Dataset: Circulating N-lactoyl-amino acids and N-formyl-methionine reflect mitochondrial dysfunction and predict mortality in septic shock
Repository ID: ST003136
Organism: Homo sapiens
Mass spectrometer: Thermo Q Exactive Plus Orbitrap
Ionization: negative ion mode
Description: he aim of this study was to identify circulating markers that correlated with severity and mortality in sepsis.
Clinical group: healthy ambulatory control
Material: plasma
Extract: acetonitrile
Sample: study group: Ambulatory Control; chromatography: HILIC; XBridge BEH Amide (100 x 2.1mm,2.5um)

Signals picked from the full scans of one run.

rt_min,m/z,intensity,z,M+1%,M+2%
6.44,392.938,1.3e5,-,-,-
6.44,352.146,1.2e5,-,-,-
6.44,335.139,1.0e5,-,-,-
6.44,499.219,6.8e4,-,-,-
6.44,115.040,6.6e4,-,-,-
6.44,359.045,6.4e4,-,-,-
6.44,540.913,6.3e4,-,-,-
6.44,458.910,6.0e4,-,-,-
6.44,580.906,4.1e4,-,-,-
6.44,646.877,3.7e4,-,-,-
6.44,368.920,3.4e4,-,-,-
6.44,416.900,3.0e4,-,-,-
6.44,171.020,2.8e4,-,-,-
6.44,228.090,2.7e4,-,-,-
6.44,150.002,2.4e4,-,-,-
6.46,185.076,5.1e5,-,-,-
6.46,229.094,2.7e5,-,-,-
6.46,105.038,2.7e5,-,-,-
6.46,413.171,2.6e5,-,-,-
6.46,140.963,2.0e5,-,-,-
6.46,435.152,1.2e5,-,-,-
6.46,123.048,8.2e4,-,-,-
6.46,220.945,5.5e4,-,-,-
6.46,99.010,4.9e4,-,-,-
6.46,184.073,3.8e4,-,-,-
6.46,166.062,3.7e4,-,-,-
6.46,507.216,3.6e4,-,-,-
6.46,171.041,3.5e4,-,-,-
6.46,528.933,3.5e4,-,-,-
6.46,412.167,3.3e4,-,-,-
6.46,415.142,3.2e4,-,-,-
6.46,498.903,2.5e4,-,-,-
6.48,474.941,9.0e4,-,-,-
6.48,310.935,8.1e4,-,-,-
6.48,556.944,6.0e4,-,-,-
6.48,384.951,4.0e4,-,-,-
6.48,138.999,3.3e4,-,-,-
6.48,286.917,2.9e4,-,-,-
6.50,344.006,4.3e5,-,-,-
6.50,318.020,1.2e5,-,-,-
6.50,365.988,6.4e4,-,-,-
6.50,138.020,2.8e4,-,-,-
6.50,92.975,2.4e4,-,-,-
6.52,274.105,6.4e5,1,12,-
6.52,141.013,3.8e5,-,-,-
6.52,191.056,9.3e4,-,-,-
6.52,115.015,3.7e4,-,-,-
6.52,340.002,3.3e4,-,-,-
6.52,236.078,2.9e4,-,-,-
6.52,140.108,2.5e4,-,-,-
6.52,141.935,2.3e4,-,-,-
6.54,194.927,7.6e5,-,-,-
6.54,178.963,6.8e5,-,-,-
6.54,260.873,4.7e5,-,-,-
6.54,238.892,4.2e5,-,-,-
6.54,282.948,3.7e5,-,-,-
6.54,240.938,2.9e5,-,-,-
6.54,98.965,2.8e5,-,-,-
6.54,97.960,2.7e5,-,-,-
6.54,112.937,2.6e5,-,-,-
6.54,342.877,2.1e5,-,-,-
6.54,322.941,2.0e5,-,-,-
6.54,79.957,1.4e5,-,-,-
6.54,240.871,1.4e5,-,-,-
6.54,411.020,1.3e5,-,-,-
6.54,195.906,1.2e5,-,-,-
6.54,120.938,1.0e5,-,-,-
6.54,111.009,1.0e5,-,-,-
6.54,237.871,1.0e5,-,-,-
6.54,382.869,9.1e4,-,-,-
6.54,364.951,8.6e4,-,-,-
6.54,238.870,8.5e4,-,-,-
6.54,138.037,8.2e4,-,-,-
6.54,404.944,8.0e4,-,-,-
6.54,180.943,7.8e4,-,-,-
6.54,433.002,7.2e4,-,-,-
6.54,202.941,6.4e4,-,-,-
6.54,134.916,6.3e4,-,-,-
6.54,476.966,5.8e4,-,-,-
6.54,242.873,5.7e4,-,-,-
6.54,224.906,5.7e4,-,-,-
6.54,236.871,5.5e4,-,-,-
6.54,105.047,5.5e4,-,-,-
6.54,210.972,5.3e4,-,-,-
6.54,239.871,4.5e4,-,-,-
6.54,298.922,4.4e4,-,-,-
6.54,192.911,3.6e4,-,-,-
6.54,312.823,3.5e4,-,-,-
6.54,139.026,3.3e4,-,-,-
6.54,196.903,2.9e4,-,-,-
6.54,136.040,2.6e4,-,-,-
6.54,158.912,2.4e4,-,-,-
6.56,194.906,7.4e5,-,-,-
6.56,91.051,2.6e5,-,-,-
6.56,167.021,1.4e5,-,-,-
6.56,93.010,1.3e5,-,-,-
6.56,143.916,1.2e5,-,-,-
6.56,306.910,1.2e5,-,-,-
6.56,117.929,1.2e5,-,-,-
6.56,103.004,9.0e4,-,-,-
6.56,234.872,8.6e4,-,-,-
6.56,99.926,7.6e4,-,-,-
6.56,82.954,7.2e4,-,-,-
6.56,183.016,5.3e4,-,-,-
6.56,114.934,5.1e4,-,-,-
6.56,156.895,3.4e4,-,-,-
6.56,162.893,2.9e4,-,-,-
6.56,558.970,2.6e4,-,-,-
6.56,116.026,2.5e4,-,-,-
6.58,94.981,7.0e5,-,-,-
6.58,154.947,2.0e5,-,-,-
6.58,173.957,1.3e5,-,-,-
6.58,388.913,1.1e5,-,-,-
6.58,232.979,1.0e5,-,-,-
6.58,174.955,7.9e4,-,-,-
6.58,346.902,6.3e4,-,-,-
6.58,470.916,5.7e4,-,-,-
6.58,428.905,5.2e4,-,-,-
6.58,236.953,4.3e4,-,-,-
6.58,576.881,2.6e4,-,-,-
6.58,322.884,2.4e4,-,-,-
6.58,171.103,2.3e4,-,-,-
6.61,145.062,6.4e5,-,-,-
6.61,182.032,3.4e5,-,-,-
6.61,196.994,1.5e5,-,-,-
6.61,450.980,9.8e4,-,-,-
6.61,232.925,7.8e4,-,-,-
6.61,302.948,5.7e4,-,-,-
6.61,147.041,5.2e4,-,-,-
6.61,208.935,3.9e4,-,-,-
6.61,123.057,2.7e4,-,-,-
6.63,129.019,5.0e5,-,-,-
6.63,85.030,1.7e5,-,-,-
6.63,106.041,5.4e4,-,-,-
6.63,123.902,4.3e4,-,-,-
6.65,373.010,2.0e5,-,-,-
6.65,248.973,1.4e5,-,-,-
6.67,347.003,7.0e5,-,-,-
6.67,348.999,3.0e5,-,-,-
6.69,157.098,6.9e5,-,-,-
6.69,288.397,6.0e5,-,-,-
6.69,215.068,5.6e5,-,-,-
6.69,293.808,4.9e5,-,-,-
6.69,86.025,4.2e5,-,-,-
6.69,935.194,3.5e5,-,-,-
6.69,201.088,3.0e5,-,-,-
6.69,87.032,2.5e5,-,-,-
6.69,101.048,2.2e5,-,-,-
6.69,203.068,1.5e5,-,-,-
6.69,171.077,1.4e5,-,-,-
6.69,158.046,1.1e5,-,-,-
6.70,505.040,7.7e5,-,-,-
6.70,292.101,6.6e5,-,-,-
6.70,168.006,5.5e5,-,-,-
6.70,82.259,5.3e5,-,-,-
6.70,77.298,5.2e5,-,-,-
6.70,73.232,4.9e5,-,-,-
6.70,114.056,4.8e5,-,-,-
6.70,337.021,3.9e5,-,-,-
6.70,244.001,3.8e5,-,-,-
6.70,625.113,3.6e5,-,-,-
6.70,663.061,3.4e5,-,-,-
6.70,311.019,3.2e5,-,-,-
6.70,73.023,3.1e5,-,-,-
6.70,291.920,2.3e5,-,-,-
6.70,189.088,2.0e5,-,-,-
6.70,123.545,1.8e5,-,-,-
6.70,146.025,1.5e5,-,-,-
6.70,100.040,1.4e5,-,-,-
6.72,681.050,7.8e5,-,-,-
6.72,366.986,3.0e5,-,-,-
6.72,169.977,3.0e5,-,-,-
6.72,305.099,2.5e5,-,-,-
6.72,283.265,1.7e5,-,-,-
6.72,215.010,1.6e5,-,-,-
6.72,72.009,1.4e5,-,-,-
6.74,369.060,4.5e5,-,-,-
6.76,403.100,2.2e5,-,-,-
6.76,348.105,2.1e5,-,-,-
6.76,96.009,1.5e5,-,-,-
6.76,131.035,9.8e4,-,-,-
6.78,205.035,3.5e5,-,-,-
6.78,391.009,2.0e5,-,-,-
6.78,122.022,1.3e5,-,-,-
6.78,143.108,8.3e4,-,-,-
6.78,207.015,6.2e4,-,-,-
6.78,77.016,4.6e4,-,-,-
6.80,665.085,2.0e5,1,29,-
6.80,627.138,1.7e5,1,19,-
6.80,209.030,1.3e5,-,-,-
6.80,957.174,9.4e4,-,-,-
6.80,145.014,8.3e4,-,-,-
6.80,636.086,8.1e4,-,-,-
6.80,335.036,6.8e4,-,-,-
6.80,158.989,6.2e4,-,-,-
6.80,157.994,4.6e4,-,-,-
6.82,307.078,4.3e5,1,11,-
6.82,87.009,3.9e5,-,-,-
6.82,91.030,2.5e5,-,-,-
6.82,687.068,1.5e5,-,-,-
6.82,219.015,1.2e5,-,-,-
6.82,149.009,7.1e4,-,-,-
6.82,227.087,6.1e4,-,-,-
6.82,519.039,5.1e4,-,-,-
6.82,80.012,4.9e4,-,-,-
6.82,527.022,4.0e4,-,-,-
6.82,706.041,3.8e4,-,-,-
6.82,76.032,3.5e4,-,-,-
6.82,141.074,3.5e4,-,-,-
6.82,112.004,2.4e4,-,-,-
6.84,96.970,5.0e5,-,-,-
6.84,305.063,2.7e5,-,-,-
6.84,272.071,1.6e5,-,-,-
6.84,314.054,1.4e5,-,-,-
6.84,141.011,1.1e5,-,-,-
6.84,703.033,1.1e5,-,-,-
6.84,336.051,7.6e4,-,-,-
6.84,671.102,5.9e4,-,-,-
6.84,114.936,5.7e4,-,-,-
6.84,235.046,5.7e4,-,-,-
6.84,538.014,4.6e4,-,-,-
6.84,541.023,4.3e4,-,-,-
6.84,130.023,2.5e4,-,-,-
6.86,433.015,3.8e5,1,13,-
6.86,190.036,3.4e5,1,11,-
6.86,401.069,1.1e5,-,-,-
6.86,407.089,7.0e4,-,-,-
6.86,473.008,6.6e4,-,-,-
6.86,275.089,5.4e4,-,-,-
6.86,134.018,5.2e4,-,-,-
6.86,84.029,4.4e4,-,-,-
6.86,411.033,3.8e4,-,-,-
6.86,661.076,3.5e4,-,-,-
6.86,281.249,3.4e4,-,-,-
6.86,337.041,3.4e4,-,-,-
6.86,159.030,3.3e4,-,-,-
6.86,98.956,3.3e4,-,-,-
6.86,256.236,2.9e4,-,-,-
6.86,189.588,2.8e4,-,-,-
6.86,172.025,2.7e4,-,-,-
6.86,192.467,2.6e4,-,-,-
6.86,213.078,2.5e4,-,-,-
6.86,674.035,2.3e4,-,-,-
6.88,173.009,7.4e5,1,7,-
6.88,96.960,5.3e5,-,-,-
6.88,85.030,2.4e5,-,-,-
6.88,294.994,2.2e5,-,-,-
6.88,74.025,1.1e5,-,-,-
6.88,224.073,9.3e4,-,-,-
6.88,709.050,8.3e4,-,-,-
6.88,368.986,7.5e4,-,-,-
6.88,280.043,7.2e4,-,-,-
6.88,293.998,6.2e4,-,-,-
6.88,250.987,5.6e4,-,-,-
6.88,116.983,4.9e4,-,-,-
6.88,181.045,4.2e4,-,-,-
6.88,688.070,4.2e4,-,-,-
6.88,84.009,3.7e4,-,-,-
6.88,100.010,3.7e4,-,-,-
6.88,358.033,3.7e4,-,-,-
6.88,175.025,3.5e4,-,-,-
6.88,138.037,3.2e4,-,-,-
6.88,350.995,3.1e4,-,-,-
6.88,215.994,2.5e4,-,-,-
6.88,103.022,2.4e4,-,-,-
6.90,73.030,5.7e5,-,-,-
6.90,87.009,4.4e5,-,-,-
6.90,300.005,6.7e4,-,-,-
6.90,725.016,5.7e4,1,43,-
6.90,143.035,4.4e4,-,-,-
6.90,427.007,3.0e4,-,-,-
6.90,350.002,2.9e4,-,-,-
6.90,740.991,2.5e4,-,-,-
6.92,129.019,3.9e5,-,-,-
6.92,100.986,2.6e5,-,-,-
6.92,115.004,1.0e5,-,-,-
6.92,335.158,6.2e4,-,-,-
6.92,341.178,5.0e4,-,-,-
6.92,247.057,3.6e4,-,-,-
6.92,240.007,3.6e4,-,-,-
6.92,160.911,2.9e4,-,-,-
6.92,590.006,2.7e4,-,-,-
6.92,125.024,2.4e4,-,-,-
6.94,357.029,3.3e5,-,-,-
6.94,515.018,1.1e5,-,-,-
6.94,185.076,5.0e4,-,-,-
6.94,538.980,4.0e4,-,-,-
6.94,555.011,3.9e4,-,-,-
6.94,191.039,3.8e4,-,-,-
6.94,190.989,3.8e4,-,-,-
6.94,244.113,3.8e4,-,-,-
6.94,86.001,3.0e4,-,-,-
6.94,196.976,2.9e4,-,-,-
6.94,103.921,2.8e4,-,-,-
6.94,236.024,2.5e4,-,-,-
6.96,142.020,5.3e5,-,-,-
6.96,91.030,2.4e5,-,-,-
6.96,439.033,1.6e5,1,13,-
6.96,373.003,8.9e4,-,-,-
6.96,521.036,6.5e4,-,-,-
6.96,293.135,6.3e4,-,-,-
6.96,144.976,5.2e4,-,-,-
6.96,731.032,5.1e4,-,-,-
6.96,299.156,5.1e4,-,-,-
6.96,365.988,4.0e4,-,-,-
6.96,171.139,3.6e4,-,-,-
6.96,530.992,3.5e4,-,-,-
6.96,693.084,3.5e4,-,-,-
6.98,117.016,1.2e5,-,-,-
6.98,123.902,4.4e4,-,-,-
6.98,207.051,2.8e4,-,-,-
6.98,408.978,2.5e4,-,-,-
6.98,737.048,2.5e4,-,-,-
7.00,296.038,3.6e5,1,7,-
7.00,448.989,9.8e4,-,-,-
7.00,142.996,9.3e4,-,-,-
7.00,141.023,7.5e4,-,-,-
7.00,126.905,4.0e4,-,-,-
7.00,470.971,3.5e4,-,-,-
7.00,508.001,3.0e4,-,-,-
7.00,537.010,2.8e4,-,-,-
7.00,359.990,2.4e4,-,-,-
7.00,340.001,2.3e4,-,-,-
7.02,253.033,5.0e4,-,-,-
7.02,177.040,4.1e4,-,-,-
7.02,417.038,2.4e4,-,-,-
7.04,174.041,1.6e5,-,-,-
7.06,120.012,4.4e5,-,-,-
7.06,307.152,1.4e5,-,-,-
7.06,343.003,1.1e5,-,-,-
7.06,300.991,1.0e5,-,-,-
7.06,313.172,1.0e5,-,-,-
7.06,203.068,9.7e4,-,-,-
7.06,74.007,5.6e4,-,-,-
7.06,298.034,3.5e4,-,-,-
7.06,242.985,3.4e4,-,-,-
7.06,575.072,3.0e4,-,-,-
7.06,597.054,2.7e4,-,-,-
7.06,144.916,2.4e4,-,-,-
7.06,315.027,2.4e4,-,-,-
7.08,260.999,3.6e5,-,-,-
7.08,195.051,2.4e5,-,-,-
7.08,165.040,1.7e5,-,-,-
7.08,151.985,1.0e5,-,-,-
7.08,240.015,7.5e4,-,-,-
7.08,352.946,4.4e4,-,-,-
7.08,425.005,3.3e4,-,-,-
7.08,553.090,2.6e4,-,-,-
7.08,240.001,2.6e4,-,-,-
7.10,179.056,1.4e5,-,-,-
7.10,320.062,6.5e4,-,-,-
7.10,102.056,4.1e4,-,-,-
7.10,262.995,3.3e4,-,-,-
7.10,141.073,2.3e4,-,-,-
7.12,204.971,2.2e5,-,-,-
7.12,286.974,1.1e5,-,-,-
7.12,270.943,5.8e4,-,-,-
7.12,200.945,4.9e4,-,-,-
7.12,382.994,3.4e4,-,-,-
7.12,276.973,3.0e4,-,-,-
7.12,162.960,2.6e4,-,-,-
7.12,210.972,2.3e4,-,-,-
7.15,154.062,6.8e5,-,-,-
7.15,103.004,7.8e4,-,-,-
7.15,368.976,4.8e4,-,-,-
7.15,213.002,4.2e4,-,-,-
7.15,349.089,3.7e4,-,-,-
7.15,84.951,3.5e4,-,-,-
7.15,286.917,3.4e4,-,-,-
7.15,358.976,3.2e4,-,-,-
7.17,328.985,1.2e5,-,-,-
7.17,163.025,1.0e5,-,-,-
7.17,202.120,2.8e4,-,-,-
7.17,465.991,2.7e4,-,-,-
7.17,149.046,2.3e4,-,-,-
7.19,82.954,9.0e4,-,-,-
7.19,410.988,4.5e4,-,-,-
7.19,157.051,2.3e4,-,-,-
7.21,91.030,2.2e5,-,-,-
7.21,191.056,5.8e4,-,-,-
7.21,118.942,4.1e4,-,-,-
7.21,380.958,2.6e4,-,-,-
7.21,434.949,2.5e4,-,-,-
7.23,160.062,2.9e4,-,-,-
7.25,368.059,8.2e4,-,-,-
7.25,164.978,4.1e4,-,-,-
7.27,154.062,7.1e5,-,-,-
7.27,135.030,3.9e5,-,-,-
7.27,146.046,3.2e5,-,-,-
7.27,344.959,5.4e4,-,-,-
7.27,291.100,2.4e4,-,-,-
7.30,319.027,3.5e4,-,-,-
7.30,162.893,2.8e4,-,-,-
7.30,140.012,2.7e4,-,-,-
7.32,345.015,6.3e4,-,-,-
7.32,328.028,3.2e4,-,-,-
7.32,476.989,2.8e4,-,-,-
7.32,368.920,2.7e4,-,-,-
7.34,425.081,6.3e4,-,-,-
7.34,411.043,6.0e4,-,-,-
